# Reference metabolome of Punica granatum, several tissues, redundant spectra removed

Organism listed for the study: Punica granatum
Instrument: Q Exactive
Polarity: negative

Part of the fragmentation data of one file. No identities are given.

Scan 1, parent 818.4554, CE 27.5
mz,intensity
61.9884,999

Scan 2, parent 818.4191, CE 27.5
mz,intensity
61.9883,999
96.9603,31

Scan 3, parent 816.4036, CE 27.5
mz,intensity
61.9884,999
80.9653,37

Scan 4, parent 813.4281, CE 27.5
mz,intensity
60.9931,197
88.9882,999
89.0245,129
209.1192,21

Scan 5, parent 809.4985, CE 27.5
mz,intensity
227.8482,568
277.2173,999
785.8888,765

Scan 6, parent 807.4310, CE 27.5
mz,intensity
61.9883,527
96.9602,239
125.0247,242
169.0150,395
209.1187,999
253.0928,360
291.1958,238
293.2122,650
300.9991,319
807.4311,341

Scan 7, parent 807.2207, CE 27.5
mz,intensity
125.0246,360
169.0145,539
211.0250,235
271.0461,327
299.9927,68
300.9991,420
313.0569,101
463.0514,128
483.0782,999
484.0806,114

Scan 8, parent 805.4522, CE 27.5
mz,intensity
61.9883,999
78.9592,325
79.9574,174
80.9169,243
80.9654,351
82.9544,722
96.9602,312
209.1187,500
273.1720,242
277.2172,763

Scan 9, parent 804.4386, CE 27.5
mz,intensity
61.9884,999

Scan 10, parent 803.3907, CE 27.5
mz,intensity
61.9884,999
71.0138,38
79.9574,300
80.9653,464
96.9602,372
207.1022,45
209.1188,164
277.2176,164
278.2208,36
803.3904,637

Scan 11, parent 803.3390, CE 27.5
mz,intensity
78.9591,48
79.9575,36
96.9602,999

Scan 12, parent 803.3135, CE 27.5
mz,intensity
151.0037,26
240.0427,22
268.0378,831
269.0455,999
270.0487,90
431.0984,774
432.1015,84

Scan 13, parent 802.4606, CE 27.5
mz,intensity
61.9884,999

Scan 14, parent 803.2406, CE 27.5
mz,intensity
133.0297,45
151.0041,31
175.0399,26
285.0408,999
286.0442,89
417.0828,496
418.0884,48

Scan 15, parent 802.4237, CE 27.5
mz,intensity
61.9884,999

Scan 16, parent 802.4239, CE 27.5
mz,intensity
61.9884,999

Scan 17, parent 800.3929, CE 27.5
mz,intensity
61.9884,999
300.9990,23

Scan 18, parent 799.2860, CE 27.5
mz,intensity
96.9602,950
261.0802,999
262.0835,55
300.9991,52

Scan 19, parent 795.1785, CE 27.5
mz,intensity
185.0250,23
229.0141,31
283.9966,25
299.9912,24
300.9991,999
302.0026,74

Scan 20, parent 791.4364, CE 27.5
mz,intensity
70.0231,739
164.2097,144
209.1187,998
227.1298,252
253.0938,186
277.2175,999
278.2209,185
674.3051,185

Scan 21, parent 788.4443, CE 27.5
mz,intensity
61.9884,999

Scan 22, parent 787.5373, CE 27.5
mz,intensity
61.9883,150
80.9652,134
279.2334,147
441.3375,108
451.3220,335
453.3376,999
454.3411,154
485.3641,624
486.3668,121
714.4362,93

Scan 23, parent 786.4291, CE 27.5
mz,intensity
61.9884,999

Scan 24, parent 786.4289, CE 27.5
mz,intensity
61.9883,999

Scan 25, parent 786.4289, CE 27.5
mz,intensity
61.9884,999

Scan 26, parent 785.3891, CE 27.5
mz,intensity
59.0138,156
61.9883,490
78.9591,236
209.1185,238
273.1722,62
277.2172,999
300.9984,104
471.3487,57
712.4208,702
785.3841,86

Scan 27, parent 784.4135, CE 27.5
mz,intensity
61.9884,999

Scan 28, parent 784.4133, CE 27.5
mz,intensity
61.9884,999

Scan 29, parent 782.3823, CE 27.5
mz,intensity
61.9883,999

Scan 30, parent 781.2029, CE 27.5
mz,intensity
78.9592,435
96.9698,999
439.0858,248
440.0879,22
